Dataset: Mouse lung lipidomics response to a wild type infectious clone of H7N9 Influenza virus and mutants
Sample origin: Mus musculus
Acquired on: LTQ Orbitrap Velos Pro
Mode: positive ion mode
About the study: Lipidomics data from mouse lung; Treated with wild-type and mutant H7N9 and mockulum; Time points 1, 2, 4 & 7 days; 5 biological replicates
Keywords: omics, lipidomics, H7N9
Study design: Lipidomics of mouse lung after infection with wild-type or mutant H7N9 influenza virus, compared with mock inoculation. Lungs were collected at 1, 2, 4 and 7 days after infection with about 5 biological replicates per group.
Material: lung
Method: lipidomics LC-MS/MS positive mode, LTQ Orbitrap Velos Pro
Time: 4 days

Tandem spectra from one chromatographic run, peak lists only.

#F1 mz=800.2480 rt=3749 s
- Major (over 50%): 184.0131 / 659.6293
- Minor (up to 15%): 658.7378 / 740.6011 / 741.6281 / 757.6583 / 781.6808 / 782.7466

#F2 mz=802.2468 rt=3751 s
- Major (over 50%): 184.0073
- Moderate (15 to 50%): 355.1244 / 371.1700 / 660.6366 / 661.6859 / 759.6204
- Minor (up to 15%): 185.0076 / 639.6498 / 659.7303 / 678.7229 / 679.6543 / 742.6168 / 783.7288 / 784.6766

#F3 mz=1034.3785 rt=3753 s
- Major (over 50%): 1016.0363 / 1016.8536
- Moderate (15 to 50%): 313.3805 / 405.2637 / 605.6865 / 630.5938 / 826.2446 / 888.6454 / 929.3495 / 951.8489 / 960.0056 / 988.8751 / 1002.1204
- Minor (up to 15%): 399.2495

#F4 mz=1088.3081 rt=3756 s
- Major (over 50%): 1039.2560 / 1069.9067
- Moderate (15 to 50%): 280.9935 / 343.0703 / 355.0963 / 356.0676 / 356.9644 / 371.1035 / 373.0442 / 431.0733 / 446.2214 / 447.1904 / 1070.5638 / 1071.2266

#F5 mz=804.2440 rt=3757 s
- Major (over 50%): 184.0146 / 420.3280 / 761.6405
- Moderate (15 to 50%): 385.3010 / 619.6724 / 663.6970 / 743.6653 / 744.8505 / 745.6525 / 760.5555 / 786.6990
- Minor (up to 15%): 185.0130 / 679.6184 / 755.2924

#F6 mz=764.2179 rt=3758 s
- Major (over 50%): 184.0732
- Minor (up to 15%): 149.0448 / 185.0769 / 281.0516 / 282.0518 / 283.0483 / 301.0590 / 302.0584 / 303.0564 / 357.0670 / 361.0269 / 363.0240 / 419.0324 / 433.0847

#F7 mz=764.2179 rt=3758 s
- Major (over 50%): 184.0451 / 283.0459 / 507.1514 / 509.1465
- Moderate (15 to 50%): 281.0170 / 282.0726 / 284.0413 / 285.0383 / 431.2177 / 432.1378 / 433.0960 / 505.1495 / 506.1434 / 508.2125

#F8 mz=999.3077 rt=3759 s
- Major (over 50%): 267.0396 / 342.0554 / 355.1369 / 356.0685 / 371.1624 / 372.1794 / 445.1930 / 446.1679 / 447.1740 / 836.7119 / 981.8702
- Moderate (15 to 50%): 448.1209 / 837.7372 / 981.0074

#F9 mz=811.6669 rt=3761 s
- Major (over 50%): 751.6802 / 752.5929
- Moderate (15 to 50%): 184.0013
- Minor (up to 15%): 627.5948 / 670.6515 / 750.7122

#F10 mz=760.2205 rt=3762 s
- Major (over 50%): 149.0450 / 281.0515 / 299.0619 / 359.0291
- Moderate (15 to 50%): 184.0735 / 221.0846 / 225.0433 / 283.0487 / 301.0593 / 341.0183 / 343.0167 / 355.0702 / 361.0263 / 417.0348

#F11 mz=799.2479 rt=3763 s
- Major (over 50%): 183.9915
- Moderate (15 to 50%): 657.6924 / 739.6593 / 755.6122 / 781.7367
- Minor (up to 15%): 571.5581 / 618.7759 / 620.3814 / 636.6533 / 656.8960 / 658.6992 / 740.7163 / 756.8088 / 780.7611

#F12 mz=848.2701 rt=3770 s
- Major (over 50%): 237.0227
- Minor (up to 15%): 184.0046 / 206.9785 / 281.0112 / 311.0620 / 355.0628 / 371.0359 / 385.0633 / 429.0777 / 445.1364 / 459.1094 / 788.6150 / 789.5854 / 829.1846

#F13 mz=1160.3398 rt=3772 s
- Major (over 50%): 1112.2354
- Moderate (15 to 50%): 281.0270 / 340.9495 / 355.0238 / 356.0401 / 429.0965 / 430.1431 / 1126.2163
- Minor (up to 15%): 281.9396 / 371.1129 / 445.0233 / 503.1736 / 504.1019 / 1111.1643

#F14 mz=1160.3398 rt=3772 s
- Major (over 50%): 355.0624 / 429.0967 / 1111.2837
- Moderate (15 to 50%): 281.0876 / 503.1353 / 1110.2454 / 1125.2545
- Minor (up to 15%): 267.0406 / 341.0977 / 371.1537 / 445.1983 / 1095.1129

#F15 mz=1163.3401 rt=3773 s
- Major (over 50%): 1114.1648
- Moderate (15 to 50%): 355.0217 / 429.0777 / 430.1582 / 1128.4203
- Minor (up to 15%): 281.0994 / 341.0267 / 343.0345 / 356.0432 / 357.0536 / 431.1198 / 504.1809 / 505.1980 / 1112.8617

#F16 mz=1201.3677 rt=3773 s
- Major (over 50%): 916.6975 / 935.3044 / 1090.2778 / 1143.8519
- Moderate (15 to 50%): 531.9648 / 826.1276 / 836.4097 / 850.8140 / 863.1547 / 867.7659 / 932.6075 / 962.8983 / 1142.1516 / 1143.2043

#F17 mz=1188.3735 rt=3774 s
- Major (over 50%): 355.0714 / 429.0453 / 430.1644 / 1112.2955
- Moderate (15 to 50%): 280.9872 / 340.9557 / 356.0297 / 445.0692 / 503.0797 / 504.1125 / 1111.2400 / 1125.6512 / 1126.3915
- Minor (up to 15%): 342.0819

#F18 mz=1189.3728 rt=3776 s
- Major (over 50%): 355.1148 / 357.1039 / 429.1182 / 430.1693 / 431.1042 / 1114.3151
- Moderate (15 to 50%): 281.0634 / 341.1320 / 356.1467 / 503.2070 / 504.2128 / 505.1965 / 1113.6838 / 1128.3383

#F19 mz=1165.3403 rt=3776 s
- Major (over 50%): 1165.3361
- Moderate (15 to 50%): 1116.2532 / 1130.3262
- Minor (up to 15%): 355.0559 / 356.0392 / 357.0590 / 358.1119 / 429.0916 / 430.1414 / 431.0808 / 432.0946 / 505.1289 / 506.1055 / 1115.2098

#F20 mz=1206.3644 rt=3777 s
- Major (over 50%): 879.7067 / 1146.4008
- Moderate (15 to 50%): 252.0220 / 419.1539 / 430.2101 / 581.2291 / 648.4508 / 768.3792 / 838.7505 / 892.4365 / 1188.9229
- Minor (up to 15%): 1187.7412

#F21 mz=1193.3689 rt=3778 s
- Major (over 50%): 342.9855 / 355.0511 / 431.1349 / 432.0706 / 1116.3190
- Moderate (15 to 50%): 329.0899 / 344.4065 / 356.0989 / 357.0982 / 372.1024 / 430.2085 / 433.1330 / 503.3994 / 1130.4896

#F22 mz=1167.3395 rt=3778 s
- Major (over 50%): 117.9979 / 199.0491 / 215.8235 / 261.7312 / 356.6664 / 504.1450 / 553.0261 / 575.3124 / 749.5551 / 848.6470 / 1076.4380 / 1160.1106

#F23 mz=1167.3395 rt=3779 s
- Major (over 50%): 1118.2960 / 1132.3494

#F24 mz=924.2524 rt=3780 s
- Major (over 50%): 237.0793
- Moderate (15 to 50%): 238.0796 / 239.0754
- Minor (up to 15%): 149.0683 / 264.2620 / 296.0356 / 329.8895 / 906.6851

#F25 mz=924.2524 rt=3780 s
- Major (over 50%): 237.0508
- Moderate (15 to 50%): 238.0391 / 238.9942
- Minor (up to 15%): 207.0802 / 311.0891 / 312.1147 / 313.1295 / 355.1433 / 371.1418 / 373.2014 / 429.1908 / 445.1558 / 447.1610 / 521.1343

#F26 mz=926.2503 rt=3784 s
- Major (over 50%): 237.0807 / 239.0619
- Moderate (15 to 50%): 238.0611 / 311.1345
- Minor (up to 15%): 240.1416 / 313.1770 / 343.1424 / 373.1378 / 387.2496 / 431.1954 / 447.1538 / 461.2203 / 505.2283 / 866.7897

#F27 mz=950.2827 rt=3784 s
- Major (over 50%): 237.1089 / 810.7292 / 873.3333 / 931.8392 / 932.8849
- Moderate (15 to 50%): 578.6185 / 686.7804 / 693.7192 / 788.5300 / 804.5647 / 832.9932 / 838.7440 / 890.7378 / 892.2227

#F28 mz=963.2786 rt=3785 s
- Major (over 50%): 944.9502 / 945.8857
- Moderate (15 to 50%): 539.4172 / 625.3998 / 667.7228 / 712.0012 / 801.9258 / 863.7681 / 877.5039 / 902.9761 / 904.5686 / 927.9149 / 946.9518 / 954.0782

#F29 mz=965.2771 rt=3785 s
- Major (over 50%): 948.0033
- Moderate (15 to 50%): 504.4166 / 551.7581 / 594.6174 / 624.2609 / 800.6383 / 888.2703 / 894.0961 / 897.4741 / 905.8668 / 908.2880 / 933.8407 / 947.0730 / 956.8218

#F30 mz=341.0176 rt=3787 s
- Major (over 50%): 341.0181
- Moderate (15 to 50%): 324.9870

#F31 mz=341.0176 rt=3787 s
- Major (over 50%): 324.9692
- Minor (up to 15%): 281.2421 / 285.2630 / 299.2346 / 305.3654 / 322.2481 / 323.3522 / 326.0689

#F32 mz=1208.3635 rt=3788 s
- Major (over 50%): 1150.7999 / 1190.3807 / 1191.2870
- Moderate (15 to 50%): 312.2585 / 579.4777 / 653.9210 / 790.0216 / 1061.3062 / 1105.2386 / 1120.0529 / 1125.0649 / 1147.9669 / 1149.7994 / 1165.8975

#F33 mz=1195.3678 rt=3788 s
- Major (over 50%): 357.1331 / 1118.0995
- Moderate (15 to 50%): 283.0863 / 284.0835 / 356.0783 / 358.1397 / 359.1209 / 430.2668 / 432.0609 / 434.2282 / 507.2395 / 1116.8680 / 1132.3840 / 1176.9783

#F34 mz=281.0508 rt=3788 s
- Major (over 50%): 281.0514
- Moderate (15 to 50%): 265.0199
- Minor (up to 15%): 248.9879 / 266.9991

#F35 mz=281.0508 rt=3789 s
- Major (over 50%): 263.1735
- Moderate (15 to 50%): 221.1390 / 235.1728 / 245.2159 / 264.1770
- Minor (up to 15%): 149.0878 / 165.1772 / 195.1341 / 205.1977 / 207.0296 / 223.1068 / 239.1354 / 253.2009 / 262.3045

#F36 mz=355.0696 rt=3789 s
- Major (over 50%): 266.9659
- Moderate (15 to 50%): 103.0393 / 175.0033
- Minor (up to 15%): 337.2115 / 338.9869

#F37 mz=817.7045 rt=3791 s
- Major (over 50%): 184.0059
- Moderate (15 to 50%): 184.9596
- Minor (up to 15%): 185.9691 / 757.7139 / 758.6537 / 798.7059 / 799.7407 / 817.6989

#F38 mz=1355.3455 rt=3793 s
- Major (over 50%): 564.0999 / 905.9261 / 1268.4910 / 1294.3002 / 1297.4240 / 1299.3307 / 1338.2047
- Moderate (15 to 50%): 524.1293 / 687.6871 / 702.4390 / 757.9128 / 1296.2046 / 1303.9043 / 1313.9274

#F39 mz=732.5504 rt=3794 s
- Major (over 50%): 184.0074
- Moderate (15 to 50%): 364.2778
- Minor (up to 15%): 369.3504 / 392.3170 / 420.3402 / 435.3803 / 591.6016 / 599.5746 / 714.5837 / 715.6390

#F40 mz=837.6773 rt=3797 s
- Major (over 50%): 777.8291 / 778.6327
- Minor (up to 15%): 654.7034 / 777.0502 / 779.5188

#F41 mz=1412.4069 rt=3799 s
- Major (over 50%): 607.5161 / 694.5994 / 776.6849 / 1229.0511 / 1352.3792
- Moderate (15 to 50%): 521.7226 / 775.5358 / 977.0221 / 1057.9851 / 1080.8712 / 1118.1824 / 1314.1224 / 1369.4347 / 1394.8180

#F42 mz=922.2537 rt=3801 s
- Major (over 50%): 237.0738
- Minor (up to 15%): 207.0473 / 237.7605 / 311.1074 / 341.0103 / 355.0703 / 371.1874 / 385.1481 / 429.1415 / 445.1960 / 459.1760 / 533.2291

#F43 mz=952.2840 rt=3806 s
- Major (over 50%): 903.2358
- Moderate (15 to 50%): 236.9784 / 933.9448 / 934.8868
- Minor (up to 15%): 321.9606 / 327.1418 / 607.2476 / 667.4034 / 713.3392 / 784.8264 / 809.8098 / 892.5762 / 915.9344 / 919.2877

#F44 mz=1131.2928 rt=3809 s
- Major (over 50%): 355.0211 / 371.0775 / 429.1643 / 445.1486
- Moderate (15 to 50%): 281.0096 / 340.9951 / 356.0516 / 357.0121 / 372.0156 / 373.0837 / 430.0463 / 431.0529 / 446.0891 / 447.0319

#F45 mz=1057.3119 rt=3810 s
- Major (over 50%): 341.0657 / 355.0777 / 371.0779 / 373.0419 / 429.0899 / 445.1266 / 446.2082
- Moderate (15 to 50%): 267.0007 / 281.1364 / 356.0424 / 357.1277 / 431.1128 / 447.0900 / 1040.2069

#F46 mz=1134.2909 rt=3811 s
- Major (over 50%): 266.9760 / 340.9753 / 355.0772 / 356.1087 / 357.0662 / 371.0729 / 372.1258 / 373.1337 / 429.1340 / 431.0990 / 445.1217 / 446.1932 / 447.1342 / 448.1116

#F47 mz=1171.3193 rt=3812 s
- Major (over 50%): 347.1605 / 565.6705 / 1112.1821 / 1154.0176 / 1154.7780
- Moderate (15 to 50%): 503.0805 / 686.4895 / 814.7770 / 837.0193 / 838.8594 / 848.1056 / 881.9613 / 919.6943 / 1055.2487

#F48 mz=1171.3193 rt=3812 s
- Major (over 50%): 763.7120 / 836.0056 / 836.8126 / 1153.0511 / 1153.9648
- Moderate (15 to 50%): 688.7148 / 787.0271 / 814.7826 / 859.7529 / 919.6836 / 982.0514 / 986.5443 / 1012.0717 / 1030.2313

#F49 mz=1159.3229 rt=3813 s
- Major (over 50%): 355.1773 / 371.1304
- Moderate (15 to 50%): 266.8683 / 281.1098 / 340.9888 / 342.1617 / 356.1286 / 372.0374 / 429.1433 / 430.2094 / 445.1707 / 446.1461 / 1057.0975 / 1141.1909

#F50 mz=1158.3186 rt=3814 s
- Major (over 50%): 355.0755 / 371.0886 / 429.1646 / 445.1794
- Moderate (15 to 50%): 267.0275 / 281.1350 / 341.0002 / 503.2818 / 519.2780 / 1098.6155 / 1140.1991 / 1141.1182
- Minor (up to 15%): 325.0985 / 1094.9791

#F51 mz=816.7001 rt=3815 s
- Major (over 50%): 183.9676
- Minor (up to 15%): 184.9908 / 797.8082 / 798.8240

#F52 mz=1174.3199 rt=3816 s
- Major (over 50%): 1155.8416 / 1157.1254
- Moderate (15 to 50%): 355.1581 / 401.0640 / 429.0235 / 521.2826 / 629.8651 / 837.6528 / 880.0237 / 1001.9847 / 1033.8312 / 1074.7178 / 1125.3236 / 1141.8390

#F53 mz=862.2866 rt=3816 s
- Major (over 50%): 236.9907
- Moderate (15 to 50%): 311.0161 / 802.6390 / 803.5948
- Minor (up to 15%): 206.9753 / 355.0248 / 371.0508 / 385.1054 / 429.0273 / 445.0872 / 459.1073 / 533.1403 / 607.1318 / 677.6156

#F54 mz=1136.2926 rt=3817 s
- Major (over 50%): 144.9643 / 168.0351 / 236.8678 / 244.8493 / 297.1645 / 352.7245 / 366.4156 / 532.0382 / 1125.7700

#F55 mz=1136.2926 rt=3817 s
- Major (over 50%): 356.1097 / 357.1226 / 358.1425 / 372.1074 / 373.0863 / 431.1703 / 447.1887 / 448.0723 / 449.1445
- Moderate (15 to 50%): 342.9736 / 355.1323 / 371.0787 / 430.2371 / 432.1237

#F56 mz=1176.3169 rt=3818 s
- Major (over 50%): 429.2477 / 503.2316 / 1115.9230 / 1159.0956
- Moderate (15 to 50%): 280.9676 / 297.1377 / 355.1202 / 549.6441 / 639.5142 / 809.7079 / 835.7163 / 865.3877 / 869.2604 / 1126.5818

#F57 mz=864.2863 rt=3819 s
- Major (over 50%): 237.0793
- Moderate (15 to 50%): 184.0732 / 238.0799 / 239.0760
- Minor (up to 15%): 311.0984

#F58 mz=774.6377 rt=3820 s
- Major (over 50%): 184.0063 / 633.6234
- Minor (up to 15%): 390.2411 / 650.6221 / 731.5076 / 756.7775 / 774.6309

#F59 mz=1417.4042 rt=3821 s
- Major (over 50%): 730.6638 / 1163.3088 / 1195.0562 / 1399.3457
- Moderate (15 to 50%): 371.2844 / 854.0409 / 1194.3317 / 1400.0464 / 1401.1665
- Minor (up to 15%): 387.1383

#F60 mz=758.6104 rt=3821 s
- Major (over 50%): 392.2770
- Moderate (15 to 50%): 184.0123 / 281.0286 / 364.2654 / 367.2961 / 395.4200 / 420.3193 / 429.0929 / 503.0728 / 740.6779
- Minor (up to 15%): 339.2644 / 390.2461 / 617.5979 / 699.5338

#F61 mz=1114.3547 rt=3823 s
- Major (over 50%): 355.1104 / 430.1888 / 1038.1633 / 1096.9707 / 1098.0637
- Moderate (15 to 50%): 281.1140 / 356.0888 / 446.0643 / 504.2906 / 577.4685 / 1006.1085 / 1034.0599 / 1041.8601 / 1052.1348

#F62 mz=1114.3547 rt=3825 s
- Major (over 50%): 355.1069 / 429.0873 / 503.1539 / 1096.3296 / 1097.2092
- Moderate (15 to 50%): 267.0186 / 281.0421 / 340.9503 / 371.1176 / 577.2924 / 815.6909 / 1037.2008 / 1054.1356 / 1079.1978

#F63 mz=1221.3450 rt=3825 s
- Major (over 50%): 1123.8990 / 1204.1779 / 1205.2000
- Moderate (15 to 50%): 356.2950 / 430.2488 / 669.7399 / 966.3879 / 1039.0681 / 1065.8912 / 1098.9846 / 1149.2466 / 1161.2855 / 1178.9258 / 1192.4817

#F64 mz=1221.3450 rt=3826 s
- Major (over 50%): 756.7997 / 795.9369 / 845.5800 / 1000.3014 / 1162.0216 / 1186.5442 / 1203.2091
- Moderate (15 to 50%): 355.1041 / 554.5233 / 785.5033 / 816.1215 / 919.3672 / 1050.9612 / 1204.2070

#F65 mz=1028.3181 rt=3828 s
- Major (over 50%): 237.0790
- Moderate (15 to 50%): 238.0795 / 239.0758
- Minor (up to 15%): 163.0606 / 223.0632

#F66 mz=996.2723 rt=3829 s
- Major (over 50%): 237.0349
- Moderate (15 to 50%): 311.1264
- Minor (up to 15%): 207.0360 / 281.0136 / 340.9563 / 355.0505 / 371.1085 / 385.1046 / 429.1074 / 445.1136 / 459.1948 / 503.1935 / 533.0857 / 607.2104

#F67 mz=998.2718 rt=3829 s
- Major (over 50%): 237.0792
- Moderate (15 to 50%): 238.0795 / 239.0760
- Minor (up to 15%): 223.0628

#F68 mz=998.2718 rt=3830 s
- Major (over 50%): 237.0274
- Moderate (15 to 50%): 237.9962 / 238.9743
- Minor (up to 15%): 311.0618 / 312.1111 / 313.1161 / 355.0157 / 356.9583 / 371.0404 / 372.1085 / 429.0660 / 459.2667 / 835.7716 / 836.6647

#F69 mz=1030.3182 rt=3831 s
- Major (over 50%): 237.0790
- Moderate (15 to 50%): 238.0794 / 239.0757
- Minor (up to 15%): 163.0610 / 223.0644 / 240.0775

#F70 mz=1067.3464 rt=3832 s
- Major (over 50%): 1011.5774 / 1049.9635
- Moderate (15 to 50%): 755.5343 / 769.5139 / 801.4595 / 860.4811 / 882.0698 / 901.4852 / 935.7396 / 992.8348 / 1022.9532 / 1034.7222 / 1048.9149
- Minor (up to 15%): 417.6537

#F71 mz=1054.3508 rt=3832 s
- Major (over 50%): 977.2355
- Moderate (15 to 50%): 281.0135 / 355.1689
- Minor (up to 15%): 266.9621 / 341.3179 / 429.0783 / 503.1996 / 771.7065 / 875.3337 / 923.1184 / 975.6458 / 1005.4497 / 1036.2771 / 1037.3345

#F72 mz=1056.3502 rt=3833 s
- Major (over 50%): 979.4197
- Moderate (15 to 50%): 281.1478 / 355.1277 / 978.3666 / 1039.2124
- Minor (up to 15%): 333.2625 / 341.0300 / 448.4476 / 489.2703 / 599.5536 / 696.7270 / 756.3529 / 1007.2919 / 1038.1162

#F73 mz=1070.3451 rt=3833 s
- Major (over 50%): 371.1506 / 445.1019 / 519.2164
- Moderate (15 to 50%): 267.0070 / 281.2004 / 340.9710 / 355.0373 / 429.1292 / 503.1460 / 993.3762 / 1008.7053 / 1021.4581 / 1026.8577
- Minor (up to 15%): 939.8527

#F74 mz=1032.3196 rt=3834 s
- Major (over 50%): 237.0791 / 239.0757
- Moderate (15 to 50%): 238.0799 / 240.0772
- Minor (up to 15%): 178.2262 / 225.0601 / 241.0729 / 246.7934 / 258.0313 / 393.7939 / 768.8346 / 835.5760 / 944.4521 / 962.6250

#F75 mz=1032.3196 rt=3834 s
- Major (over 50%): 983.1758

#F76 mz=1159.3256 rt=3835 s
- Major (over 50%): 355.1149 / 429.0785 / 430.0627 / 1112.1938
- Moderate (15 to 50%): 266.9717 / 267.9284 / 281.0326 / 356.1388 / 357.1302 / 371.1508 / 446.1757 / 503.1596 / 1126.1909 / 1143.1921

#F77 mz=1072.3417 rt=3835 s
- Major (over 50%): 355.0797 / 371.0878 / 429.0795 / 445.1019
- Moderate (15 to 50%): 340.9499 / 341.8998 / 355.9561 / 373.1837 / 430.0794 / 446.1706 / 447.2545 / 519.1385 / 1023.1462 / 1054.1113

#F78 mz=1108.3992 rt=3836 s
- Major (over 50%): 1091.1001 / 1092.1178
- Moderate (15 to 50%): 385.2842 / 495.3072 / 560.6403 / 626.1519 / 758.2413 / 785.0209 / 803.8174 / 812.5693 / 835.7075 / 837.9246 / 1049.0560 / 1050.0953

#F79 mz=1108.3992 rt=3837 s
- Major (over 50%): 1090.1843
- Moderate (15 to 50%): 697.1827 / 756.4861 / 835.7191 / 836.8264 / 887.9335 / 914.6123 / 992.6654 / 1032.6659 / 1047.2334 / 1047.9703 / 1048.8744 / 1063.4048 / 1091.1362

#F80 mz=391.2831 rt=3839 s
- Major (over 50%): 148.9607 / 279.0709
- Moderate (15 to 50%): 113.0769 / 166.9779 / 261.0136
- Minor (up to 15%): 373.3762

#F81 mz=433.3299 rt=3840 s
- Major (over 50%): 127.0761 / 141.0528 / 275.0996 / 289.0721 / 320.9389
- Moderate (15 to 50%): 85.1131 / 148.9809 / 293.1727 / 307.2042 / 322.9152 / 345.0886 / 415.3613
- Minor (up to 15%): 99.0469 / 318.9259

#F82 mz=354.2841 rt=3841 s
- Major (over 50%): 103.0692 / 175.0193
- Moderate (15 to 50%): 337.2117
- Minor (up to 15%): 266.9470 / 336.3607

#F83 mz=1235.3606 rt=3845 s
- Major (over 50%): 1186.1881
- Moderate (15 to 50%): 429.0899 / 1200.4417
- Minor (up to 15%): 248.9304 / 281.1630 / 340.7787 / 355.4166 / 444.9195 / 446.2079 / 503.1509 / 797.5411 / 1184.5978 / 1203.4105 / 1217.4924

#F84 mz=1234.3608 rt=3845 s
- Major (over 50%): 1185.3684
- Moderate (15 to 50%): 429.1704 / 503.0923 / 1184.2222 / 1199.4349
- Minor (up to 15%): 311.1558 / 326.8529 / 355.1429 / 371.0669 / 947.2263 / 985.8121 / 1054.4734 / 1157.7059

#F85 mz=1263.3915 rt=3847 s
- Major (over 50%): 341.0501 / 429.1404 / 430.0893
- Moderate (15 to 50%): 281.0929 / 281.8593 / 342.1184 / 355.2190 / 445.1597 / 498.3503 / 503.3284 / 888.3247 / 946.8680 / 1186.2041 / 1200.4526

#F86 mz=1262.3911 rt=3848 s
- Major (over 50%): 355.0630 / 429.1117
- Moderate (15 to 50%): 341.0568 / 445.1402 / 503.1160 / 1185.4275
- Minor (up to 15%): 280.9702 / 324.9879 / 369.2054 / 371.1931 / 429.9052 / 504.2451 / 1184.7825 / 1199.5316

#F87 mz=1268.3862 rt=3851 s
- Major (over 50%): 1250.5485
- Moderate (15 to 50%): 283.1194 / 355.1289 / 356.1180 / 357.0908 / 429.1070 / 432.1541 / 434.2866 / 503.1833 / 504.1027 / 505.2270 / 506.1428 / 507.1537 / 579.5272

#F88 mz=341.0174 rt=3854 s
- Major (over 50%): 341.0184
- Moderate (15 to 50%): 324.9873

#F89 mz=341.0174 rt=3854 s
- Major (over 50%): 324.9341
- Moderate (15 to 50%): 323.2530
- Minor (up to 15%): 123.1021 / 281.1913 / 322.3322 / 326.0949

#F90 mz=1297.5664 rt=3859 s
- Major (over 50%): 1239.5002 / 1279.8784
- Moderate (15 to 50%): 494.3238 / 1158.0785 / 1182.1025 / 1208.1724 / 1237.4822 / 1267.4371 / 1279.1655
- Minor (up to 15%): 283.3541 / 555.3806 / 856.6052 / 992.0381 / 1265.0031

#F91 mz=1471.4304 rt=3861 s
- Major (over 50%): 873.4937
- Moderate (15 to 50%): 1194.8043
- Minor (up to 15%): 599.6091 / 849.5450 / 855.6655 / 874.4841 / 899.5428
